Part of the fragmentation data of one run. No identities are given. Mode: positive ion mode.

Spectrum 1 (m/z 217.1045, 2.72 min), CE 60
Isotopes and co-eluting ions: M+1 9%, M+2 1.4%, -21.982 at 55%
55.0543 <2%>
56.9649 <3%>
72.0290 <1%>
72.9371 <2%>
75.8925 <2%>
79.0544 <2%>
83.0492 <2%>
84.1206 <2%>
91.0543 <2%>
105.0448 <3%>
115.0072 <3%>
116.9721 <6%>
117.9799 <3%>
148.1773 <2%>
159.0330 <4%>
173.0063 <3%>
174.9852 <3%>
217.1050 <100%>

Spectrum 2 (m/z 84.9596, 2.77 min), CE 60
55.0181 <52%>
56.9650 <77%>
57.0337 <100%>
67.0543 <4%>
84.9598 <45%>

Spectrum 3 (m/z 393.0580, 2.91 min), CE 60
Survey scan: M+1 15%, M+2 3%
70.0655 <55%>
150.0273 <100%>
311.6833 <69%>
385.2466 <77%>

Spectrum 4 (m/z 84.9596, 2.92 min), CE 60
55.0181 <48%>
56.9650 <65%>
57.0337 <100%>
67.0542 <4%>
84.9598 <34%>

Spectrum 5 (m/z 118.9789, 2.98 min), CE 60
55.9346 <3%>
56.9424 <10%>
57.0338 <2%>
58.0654 <3%>
59.0685 <4%>
59.9303 <6%>
60.0763 <2%>
65.0385 <5%>
68.9822 <13%>
72.9370 <9%>
73.0283 <2%>
74.9527 <2%>
86.9639 <2%>
86.9928 <51%>
90.9477 <8%>
91.0243 <3%>
91.0543 <22%>
92.0499 <3%>
93.9491 <2%>
104.9637 <7%>
105.0034 <100%>
108.9585 <2%>

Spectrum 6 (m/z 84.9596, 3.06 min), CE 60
55.0181 <47%>
56.9650 <85%>
57.0337 <100%>
67.0543 <5%>
84.9597 <50%>

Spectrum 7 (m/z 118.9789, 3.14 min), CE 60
55.9347 <3%>
56.9424 <13%>
57.0337 <2%>
58.0653 <3%>
59.0687 <3%>
59.9303 <5%>
60.0763 <3%>
65.0385 <3%>
68.9821 <16%>
72.9371 <10%>
73.0285 <3%>
74.9529 <2%>
86.9559 <1%>
86.9928 <51%>
90.9479 <8%>
91.0241 <4%>
91.0543 <20%>
92.0495 <3%>
102.9473 <2%>
104.9635 <8%>
105.0034 <100%>
108.9582 <3%>

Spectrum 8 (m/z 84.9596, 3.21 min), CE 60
55.0181 <41%>
56.9650 <100%>
57.0337 <94%>
67.0543 <5%>
84.9598 <52%>

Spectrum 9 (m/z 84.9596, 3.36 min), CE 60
55.0181 <54%>
56.9650 <100%>
57.0337 <99%>
67.0542 <6%>
84.9598 <49%>

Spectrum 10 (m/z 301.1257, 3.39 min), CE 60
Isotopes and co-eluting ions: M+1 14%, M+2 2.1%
77.4894 <1%>
91.4604 <2%>
155.8663 <1%>
165.2945 <1%>
182.7487 <1%>
187.2795 <1%>
301.1263 <100%>

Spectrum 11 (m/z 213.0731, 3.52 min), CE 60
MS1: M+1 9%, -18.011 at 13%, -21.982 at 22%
55.0543 <13%>
67.0541 <9%>
70.0652 <10%>
78.0680 <5%>
79.0545 <14%>
81.0699 <12%>
84.9597 <8%>
88.0759 <14%>
91.0541 <14%>
93.0700 <12%>
95.0491 <12%>
107.0860 <12%>
213.0736 <100%>

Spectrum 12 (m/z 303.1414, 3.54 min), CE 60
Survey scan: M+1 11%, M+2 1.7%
65.0386 <2%>
84.9598 <2%>
111.0176 <2%>
303.1420 <100%>

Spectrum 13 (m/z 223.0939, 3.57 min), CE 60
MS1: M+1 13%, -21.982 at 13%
53.9386 <2%>
56.9649 <9%>
79.0540 <4%>
91.0542 <3%>
93.0703 <4%>
149.0239 <7%>
169.0354 <4%>
209.0110 <6%>
223.0943 <100%>

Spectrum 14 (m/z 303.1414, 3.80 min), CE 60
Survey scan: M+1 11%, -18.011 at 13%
62.9289 <2%>
67.0540 <3%>
68.9183 <2%>
73.0274 <2%>
84.9597 <3%>
95.0265 <2%>
104.0325 <2%>
137.0599 <7%>
250.2138 <3%>
303.1417 <100%>

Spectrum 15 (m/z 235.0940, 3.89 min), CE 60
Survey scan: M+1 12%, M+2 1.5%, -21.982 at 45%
55.0509 <1%>
56.9649 <3%>
57.0699 <4%>
64.9664 <1%>
67.0542 <3%>
73.0374 <1%>
79.0542 <2%>
80.9235 <1%>
81.0697 <2%>
84.9596 <2%>
86.0961 <2%>
91.0544 <3%>
95.0854 <2%>
177.0522 <2%>
203.0531 <3%>
235.0944 <100%>

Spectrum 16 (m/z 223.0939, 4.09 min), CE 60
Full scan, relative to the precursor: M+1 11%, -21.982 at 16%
56.9651 <22%>
71.0875 <7%>
79.0544 <19%>
81.0702 <11%>
91.0541 <11%>
93.0701 <9%>
95.0495 <8%>
95.0855 <8%>
101.0599 <7%>
107.0853 <12%>
121.0650 <8%>
123.0813 <8%>
131.1754 <7%>
149.0240 <12%>
223.0942 <100%>

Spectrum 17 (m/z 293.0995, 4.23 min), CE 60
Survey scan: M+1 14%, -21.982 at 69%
56.9647 <3%>
57.0338 <3%>
69.0334 <5%>
84.9599 <4%>
85.0282 <2%>
86.9429 <2%>
89.1084 <2%>
95.0493 <2%>
97.0284 <3%>
104.9195 <3%>
123.0441 <5%>
124.0466 <3%>
125.0485 <3%>
128.9534 <4%>
139.0388 <5%>
144.1915 <2%>
184.8852 <3%>
198.9590 <4%>
227.1052 <3%>
246.9804 <3%>
293.1002 <100%>

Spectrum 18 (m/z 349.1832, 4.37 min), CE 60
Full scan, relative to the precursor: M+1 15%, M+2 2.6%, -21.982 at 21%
87.2954 <1%>
349.1837 <100%>

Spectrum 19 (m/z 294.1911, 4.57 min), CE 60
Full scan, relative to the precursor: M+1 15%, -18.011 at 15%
55.9345 <62%>
59.0493 <92%>
63.9367 <53%>
69.0331 <50%>
84.0597 <53%>
84.9598 <100%>
86.8876 <57%>
97.0648 <60%>
292.2982 <70%>

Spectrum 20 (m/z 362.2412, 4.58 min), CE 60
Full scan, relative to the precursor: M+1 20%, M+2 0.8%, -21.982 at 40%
123.0437 <1%>
251.2613 <1%>
295.9998 <1%>
362.2419 <100%>

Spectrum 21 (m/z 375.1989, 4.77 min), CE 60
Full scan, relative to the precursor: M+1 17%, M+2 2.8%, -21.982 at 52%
93.7991 <2%>
375.1995 <100%>

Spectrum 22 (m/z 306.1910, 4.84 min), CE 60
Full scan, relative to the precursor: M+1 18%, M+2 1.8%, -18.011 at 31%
78.0923 <40%>
84.9598 <61%>
97.0651 <100%>
103.1117 <43%>
115.0754 <61%>
188.9232 <50%>

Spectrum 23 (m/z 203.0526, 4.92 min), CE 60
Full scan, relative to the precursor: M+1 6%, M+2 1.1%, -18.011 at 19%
56.9651 <1%>
62.9864 <1%>
68.8952 <1%>
88.1143 <1%>
203.0529 <100%>

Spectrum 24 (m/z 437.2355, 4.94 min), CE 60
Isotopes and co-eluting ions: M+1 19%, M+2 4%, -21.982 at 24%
109.3080 <1%>
437.2363 <100%>

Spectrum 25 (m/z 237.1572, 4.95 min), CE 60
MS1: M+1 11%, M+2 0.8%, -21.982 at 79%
59.2890 <1%>
237.1576 <100%>

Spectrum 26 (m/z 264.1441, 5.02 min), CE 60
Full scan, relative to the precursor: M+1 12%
59.6108 <28%>
61.4571 <25%>
61.6875 <31%>
62.3422 <28%>
63.8898 <29%>
79.2078 <32%>
84.6133 <32%>
91.4615 <100%>
96.4607 <32%>
99.4059 <36%>
181.8799 <40%>
206.0881 <43%>

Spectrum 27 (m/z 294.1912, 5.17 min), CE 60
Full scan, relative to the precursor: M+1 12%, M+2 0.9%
55.9345 <75%>
57.0336 <30%>
58.0760 <38%>
59.0493 <100%>
73.0648 <74%>
80.8987 <35%>
84.9596 <63%>
86.0563 <35%>
91.0544 <51%>
92.9046 <36%>
107.0493 <81%>
111.0438 <45%>
123.0807 <77%>
188.1654 <62%>

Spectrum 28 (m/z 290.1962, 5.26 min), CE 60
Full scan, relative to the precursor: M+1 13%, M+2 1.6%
62.9291 <27%>
64.9273 <100%>
81.0704 <31%>
84.9598 <26%>
99.0801 <35%>
127.0757 <38%>

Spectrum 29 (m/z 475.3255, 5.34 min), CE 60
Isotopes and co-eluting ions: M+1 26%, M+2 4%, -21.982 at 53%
457.3158 <1%>
475.3264 <100%>

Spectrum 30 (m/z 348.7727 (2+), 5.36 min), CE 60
55.0544 <1%>
67.0542 <1%>
69.0699 <11%>
79.0543 <10%>
91.4609 <4%>
96.0808 <14%>
97.0649 <2%>
113.1076 <4%>
114.0915 <100%>
115.0952 <2%>
131.1177 <2%>
209.1651 <7%>
226.1918 <2%>
227.1755 <2%>
228.1601 <2%>
322.2475 <5%>
339.2750 <1%>
340.2612 <2%>
435.3339 <3%>
453.3466 <5%>
565.4479 <1%>
566.4282 <7%>

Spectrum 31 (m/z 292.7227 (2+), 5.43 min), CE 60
69.0699 <12%>
79.0543 <10%>
96.0808 <15%>
97.0648 <3%>
113.1076 <4%>
114.0915 <100%>
115.0947 <2%>
132.1022 <2%>
209.1651 <7%>
226.1921 <1%>
227.1761 <3%>
228.1600 <2%>
322.2496 <6%>
340.2595 <3%>
435.3318 <2%>
453.3438 <6%>

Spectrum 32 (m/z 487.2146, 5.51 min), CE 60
61.0282 <2%>
69.0333 <1%>
73.0283 <2%>
85.0286 <1%>
185.0073 <2%>
185.0423 <100%>
185.0691 <1%>
323.9856 <1%>
324.0247 <37%>
325.0324 <47%>
333.0800 <9%>
335.0970 <2%>
487.2147 <97%>

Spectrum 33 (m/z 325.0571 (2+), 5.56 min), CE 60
56.9649 <51%>
67.0544 <14%>
71.0492 <42%>
75.0261 <13%>
83.0491 <14%>
85.0285 <44%>
91.4617 <18%>
93.0367 <16%>
98.9750 <18%>
105.3329 <13%>
116.9867 <15%>
123.0417 <15%>
123.0808 <16%>
128.9855 <14%>
149.0583 <26%>
251.0895 <96%>
251.1279 <19%>
267.1212 <18%>
303.0515 <75%>
340.9992 <22%>
377.0189 <100%>
395.0294 <35%>

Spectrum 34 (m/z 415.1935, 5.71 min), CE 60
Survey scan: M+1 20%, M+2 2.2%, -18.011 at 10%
91.0543 <2%>
92.0576 <1%>
119.0492 <1%>
120.0526 <1%>
147.0438 <2%>
148.0477 <2%>
209.0793 <1%>
253.1414 <1%>
267.1197 <1%>
415.1943 <100%>

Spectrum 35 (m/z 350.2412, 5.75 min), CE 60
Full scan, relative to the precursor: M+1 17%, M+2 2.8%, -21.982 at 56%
114.0915 <2%>
350.2421 <100%>

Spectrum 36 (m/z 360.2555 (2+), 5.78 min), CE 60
69.0699 <19%>
79.0543 <17%>
96.0809 <19%>
97.0650 <4%>
113.1075 <4%>
114.0915 <100%>
132.1021 <3%>
209.1651 <4%>
227.1754 <5%>
228.1601 <6%>
295.2008 <16%>
303.7140 <9%>
351.7429 <29%>
352.2438 <4%>
360.2554 <12%>
493.3367 <7%>
567.4137 <5%>
571.3849 <6%>
584.4402 <7%>
588.4078 <4%>
606.4202 <10%>
697.5251 <6%>

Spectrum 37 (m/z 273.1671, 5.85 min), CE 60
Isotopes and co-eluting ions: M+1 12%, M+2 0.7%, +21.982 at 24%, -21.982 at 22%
56.9650 <1%>
84.9600 <1%>
91.0542 <1%>
131.8996 <1%>
199.9754 <1%>
273.1678 <100%>

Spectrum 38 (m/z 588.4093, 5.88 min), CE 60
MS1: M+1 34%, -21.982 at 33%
570.4002 <1%>
588.4108 <100%>

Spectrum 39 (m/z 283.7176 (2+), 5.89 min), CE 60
55.0544 <1%>
67.0543 <1%>
68.0495 <1%>
69.0699 <14%>
79.0543 <10%>
96.0808 <18%>
97.0649 <2%>
113.1074 <6%>
114.0915 <100%>
115.0947 <2%>
209.1650 <6%>
226.1917 <1%>
227.1755 <2%>
228.1598 <2%>
322.2494 <5%>
323.2303 <1%>
340.2592 <2%>
435.3333 <3%>
453.3441 <4%>

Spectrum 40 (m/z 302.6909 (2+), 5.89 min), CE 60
55.0545 <2%>
56.9650 <6%>
69.0700 <9%>
79.0543 <4%>
96.0809 <14%>
142.0703 <2%>
170.0486 <2%>
180.6012 <3%>
188.0602 <3%>
189.6074 <2%>
214.6333 <3%>
219.1336 <2%>
228.1387 <5%>
237.1439 <7%>
262.1706 <3%>
265.1228 <3%>
266.6711 <2%>
275.6750 <3%>
284.6803 <2%>
293.6859 <11%>
294.1874 <2%>
302.6915 <100%>

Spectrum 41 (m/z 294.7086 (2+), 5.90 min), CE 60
55.0543 <3%>
69.0699 <20%>
79.0544 <12%>
84.9596 <2%>
96.0808 <31%>
97.0651 <3%>
113.1075 <6%>
114.0915 <100%>
123.0416 <10%>
181.0835 <6%>
209.1659 <6%>
220.1497 <5%>
229.1546 <6%>
235.1306 <2%>
267.1554 <2%>
285.6978 <17%>
286.1974 <4%>
362.2355 <4%>
475.3260 <29%>
476.3309 <3%>
548.4179 <4%>
566.4299 <13%>

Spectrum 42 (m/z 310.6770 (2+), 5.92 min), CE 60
55.0544 <9%>
69.0700 <43%>
79.0544 <17%>
91.4602 <19%>
93.0701 <12%>
96.0809 <64%>
114.0916 <29%>
121.1016 <9%>
123.0806 <7%>
185.0386 <11%>
188.5889 <7%>
209.1648 <7%>
213.0318 <15%>
245.1297 <33%>
280.1117 <9%>
281.0952 <9%>
292.6677 <10%>
298.1236 <7%>
301.6729 <93%>
302.1732 <9%>
310.6780 <100%>
376.1711 <7%>

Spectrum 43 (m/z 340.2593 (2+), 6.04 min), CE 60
55.0545 <3%>
67.0542 <1%>
69.0699 <15%>
71.0492 <2%>
79.0543 <10%>
83.0856 <2%>
85.0286 <2%>
96.0809 <19%>
97.0647 <2%>
97.1013 <2%>
113.1076 <2%>
114.0915 <100%>
115.0949 <1%>
125.0963 <3%>
132.1020 <2%>
209.1651 <2%>
228.1599 <2%>
321.2663 <1%>
322.2499 <2%>
434.3507 <2%>
435.3335 <11%>
548.4178 <12%>

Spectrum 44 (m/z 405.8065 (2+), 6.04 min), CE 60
69.0699 <15%>
79.0543 <10%>
96.0808 <18%>
97.0648 <3%>
113.1074 <6%>
114.0915 <100%>
115.0948 <2%>
132.1020 <3%>
209.1650 <7%>
226.1913 <2%>
227.1755 <3%>
228.1596 <6%>
322.2494 <3%>
339.2763 <1%>
340.2592 <1%>
341.2428 <2%>
435.3330 <2%>
452.3604 <3%>
453.3438 <3%>
565.4445 <2%>
566.4285 <4%>
679.5122 <2%>

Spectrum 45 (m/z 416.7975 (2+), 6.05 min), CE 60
69.0699 <18%>
79.0543 <17%>
96.0808 <20%>
97.0649 <4%>
113.1073 <4%>
114.0915 <100%>
209.1653 <4%>
227.1756 <5%>
228.1593 <5%>
295.2012 <6%>
351.7429 <25%>
360.2559 <15%>
407.7931 <7%>
408.2850 <26%>
408.7865 <3%>
416.7981 <28%>
493.3369 <4%>
571.3833 <5%>
588.4098 <5%>
606.4207 <8%>
701.4938 <4%>
719.5068 <5%>

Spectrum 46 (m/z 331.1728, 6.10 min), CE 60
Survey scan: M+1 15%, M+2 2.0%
82.7927 <1%>
331.1732 <100%>

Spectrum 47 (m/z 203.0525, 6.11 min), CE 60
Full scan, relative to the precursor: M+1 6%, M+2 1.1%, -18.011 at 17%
61.0285 <1%>
69.0696 <1%>
84.9596 <2%>
92.1278 <1%>
203.0528 <100%>

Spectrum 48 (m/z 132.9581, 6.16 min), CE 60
55.9346 <2%>
56.9424 <13%>
59.9304 <4%>
68.9822 <14%>
69.0335 <2%>
72.9372 <9%>
79.0542 <1%>
86.9928 <48%>
90.9478 <10%>
91.0240 <4%>
91.0545 <2%>
101.0086 <2%>
104.9635 <5%>
105.0034 <100%>
105.0700 <5%>
108.9581 <2%>
109.0345 <2%>
118.9427 <2%>
118.9674 <3%>
119.0190 <25%>
122.9741 <3%>
123.0139 <22%>

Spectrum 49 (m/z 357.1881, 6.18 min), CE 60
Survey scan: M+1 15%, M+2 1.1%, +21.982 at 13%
50.9641 <1%>
79.0540 <2%>
95.9469 <2%>
114.0912 <4%>
172.8402 <2%>
203.0530 <3%>
217.8439 <2%>
354.0125 <2%>
357.1890 <100%>

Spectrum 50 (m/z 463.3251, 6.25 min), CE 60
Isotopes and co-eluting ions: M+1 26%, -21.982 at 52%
463.1916 <1%>
463.3261 <100%>
463.4348 <1%>
463.4619 <1%>

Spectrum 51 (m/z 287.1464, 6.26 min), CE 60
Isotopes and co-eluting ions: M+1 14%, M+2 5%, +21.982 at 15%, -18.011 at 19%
50.9238 <3%>
56.9649 <9%>
67.0541 <5%>
79.0541 <6%>
81.0698 <7%>
83.0487 <5%>
84.9597 <4%>
91.0544 <5%>
97.0649 <5%>
105.0036 <6%>
105.0697 <5%>
123.0806 <10%>
242.9033 <5%>
273.0318 <12%>
287.1474 <100%>

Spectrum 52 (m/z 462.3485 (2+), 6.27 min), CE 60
69.0699 <15%>
79.0542 <10%>
96.0808 <21%>
97.0649 <3%>
113.1074 <7%>
114.0915 <100%>
115.0947 <2%>
132.1020 <3%>
209.1651 <9%>
226.1916 <2%>
227.1754 <4%>
228.1595 <8%>
245.1862 <2%>
322.2491 <3%>
341.2435 <3%>
435.3329 <2%>
452.3598 <3%>
453.3438 <3%>
565.4442 <4%>
566.4292 <4%>
678.5273 <2%>
679.5140 <3%>

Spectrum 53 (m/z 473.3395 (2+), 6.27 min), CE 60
69.0699 <16%>
79.0543 <16%>
96.0808 <21%>
97.0649 <4%>
113.1073 <5%>
114.0915 <100%>
132.1021 <4%>
209.1654 <4%>
227.1752 <6%>
228.1597 <7%>
351.7427 <12%>
360.2557 <6%>
407.7930 <4%>
408.2850 <20%>
416.7979 <21%>
464.3346 <9%>
464.8274 <20%>
473.3402 <44%>
606.4206 <7%>
701.4980 <5%>
719.5049 <9%>
832.5890 <4%>

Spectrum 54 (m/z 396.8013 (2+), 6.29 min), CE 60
69.0699 <16%>
79.0543 <10%>
96.0808 <21%>
97.0649 <2%>
113.1074 <4%>
114.0915 <100%>
115.0753 <1%>
115.0948 <2%>
132.1020 <2%>
209.1649 <4%>
227.1754 <3%>
228.1595 <5%>
245.1865 <1%>
322.2488 <2%>
341.2444 <1%>
434.3495 <4%>
435.3334 <8%>
547.4324 <3%>
548.4176 <10%>
549.4203 <1%>
566.4291 <1%>
661.5028 <4%>

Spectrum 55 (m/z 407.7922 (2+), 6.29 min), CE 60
69.0699 <9%>
79.0542 <5%>
81.0573 <1%>
96.0808 <16%>
97.0649 <1%>
101.9473 <1%>
105.0511 <1%>
113.1074 <2%>
114.0914 <40%>
115.0948 <1%>
132.1027 <2%>
192.7876 <1%>
204.6198 <1%>
209.1652 <2%>
227.1758 <2%>
228.1597 <4%>
322.2495 <1%>
351.7427 <2%>
407.7928 <100%>
637.4692 <1%>
719.5036 <2%>
792.5963 <6%>

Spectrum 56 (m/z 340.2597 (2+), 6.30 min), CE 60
67.0542 <1%>
69.0699 <13%>
79.0542 <9%>
96.0808 <18%>
97.0648 <2%>
113.1074 <7%>
114.0914 <100%>
115.0947 <2%>
209.1649 <6%>
226.1913 <2%>
227.1753 <2%>
228.1595 <3%>
322.2491 <4%>
340.2592 <1%>
435.3332 <3%>
436.3172 <2%>
453.3437 <3%>
548.4176 <1%>
566.4279 <3%>

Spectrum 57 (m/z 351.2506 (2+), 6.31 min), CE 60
55.0545 <1%>
69.0699 <15%>
79.0543 <10%>
96.0808 <16%>
97.0648 <3%>
113.1074 <4%>
114.0915 <100%>
115.0946 <2%>
209.1650 <5%>
227.1757 <1%>
285.7033 <6%>
294.2156 <1%>
342.2453 <15%>
342.7408 <4%>
351.2484 <12%>
474.3417 <3%>
475.3258 <5%>
548.4175 <2%>
587.4254 <3%>
588.4105 <16%>
589.4112 <2%>
679.5127 <3%>

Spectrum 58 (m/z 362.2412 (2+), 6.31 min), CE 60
77.9390 <2%>
77.9442 <4%>
91.4612 <1%>
114.0908 <1%>
175.3708 <1%>
362.2415 <48%>
683.4813 <3%>
701.4943 <100%>
702.4976 <16%>

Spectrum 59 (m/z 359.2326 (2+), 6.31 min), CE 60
56.9650 <4%>
69.0699 <9%>
79.0543 <4%>
89.8077 <2%>
96.0808 <16%>
114.0914 <4%>
170.0489 <2%>
180.6017 <2%>
188.0598 <3%>
189.6066 <2%>
214.6327 <1%>
228.1388 <3%>
236.6524 <1%>
237.1437 <3%>
265.1219 <3%>
266.6700 <2%>
275.6755 <2%>
283.1339 <2%>
284.6807 <1%>
293.6861 <3%>
350.2282 <3%>
359.2335 <100%>

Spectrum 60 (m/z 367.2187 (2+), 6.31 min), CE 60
69.0699 <47%>
79.0543 <21%>
96.0808 <68%>
113.1074 <12%>
114.0914 <71%>
156.0110 <7%>
185.0375 <9%>
186.0216 <8%>
209.1650 <8%>
213.0321 <14%>
245.1302 <28%>
254.1355 <6%>
280.1112 <15%>
281.0933 <9%>
299.1056 <8%>
301.6723 <46%>
302.1737 <7%>
349.2090 <7%>
358.2143 <89%>
358.7160 <16%>
367.2197 <100%>
376.1688 <11%>

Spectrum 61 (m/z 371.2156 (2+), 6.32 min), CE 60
67.0543 <8%>
69.0699 <49%>
79.0543 <22%>
84.0808 <5%>
95.0492 <5%>
96.0809 <67%>
112.0757 <5%>
113.1074 <11%>
114.0915 <98%>
209.1649 <10%>
249.1269 <19%>
271.0784 <8%>
288.1051 <9%>
289.0876 <7%>
305.6697 <48%>
306.1707 <5%>
314.1834 <5%>
353.2073 <5%>
362.2116 <100%>
362.7132 <15%>
371.2169 <58%>
384.1633 <7%>

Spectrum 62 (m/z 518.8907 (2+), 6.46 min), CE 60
79.0543 <11%>
96.0808 <22%>
97.0649 <3%>
113.1074 <8%>
114.0915 <100%>
132.1019 <3%>
209.1650 <11%>
226.1913 <3%>
227.1754 <6%>
228.1596 <12%>
245.1863 <3%>
322.2488 <4%>
340.2592 <2%>
341.2430 <5%>
452.3601 <3%>
453.3438 <3%>
565.4442 <5%>
566.4286 <4%>
678.5286 <6%>
679.5159 <4%>
791.6128 <3%>
792.6007 <3%>

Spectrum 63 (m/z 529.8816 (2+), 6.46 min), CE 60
79.0543 <17%>
96.0808 <21%>
97.0648 <4%>
113.1073 <5%>
114.0914 <100%>
209.1648 <6%>
227.1752 <8%>
228.1595 <8%>
408.2846 <9%>
416.7978 <9%>
464.3349 <6%>
464.8272 <15%>
473.3400 <25%>
473.8417 <4%>
520.8763 <10%>
521.3695 <15%>
529.8822 <62%>
606.4202 <6%>
701.4943 <6%>
719.5038 <10%>
814.5809 <5%>
832.5901 <9%>

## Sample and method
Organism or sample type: Cormus domestica
Mass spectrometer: Thermo Q Exactive Orbitrap
Time: T3 (ripening stage 3)
Method: positive mode, data-dependent top5 MS2
Extract: ethanol:water 4:1
Material: fruit
Sample: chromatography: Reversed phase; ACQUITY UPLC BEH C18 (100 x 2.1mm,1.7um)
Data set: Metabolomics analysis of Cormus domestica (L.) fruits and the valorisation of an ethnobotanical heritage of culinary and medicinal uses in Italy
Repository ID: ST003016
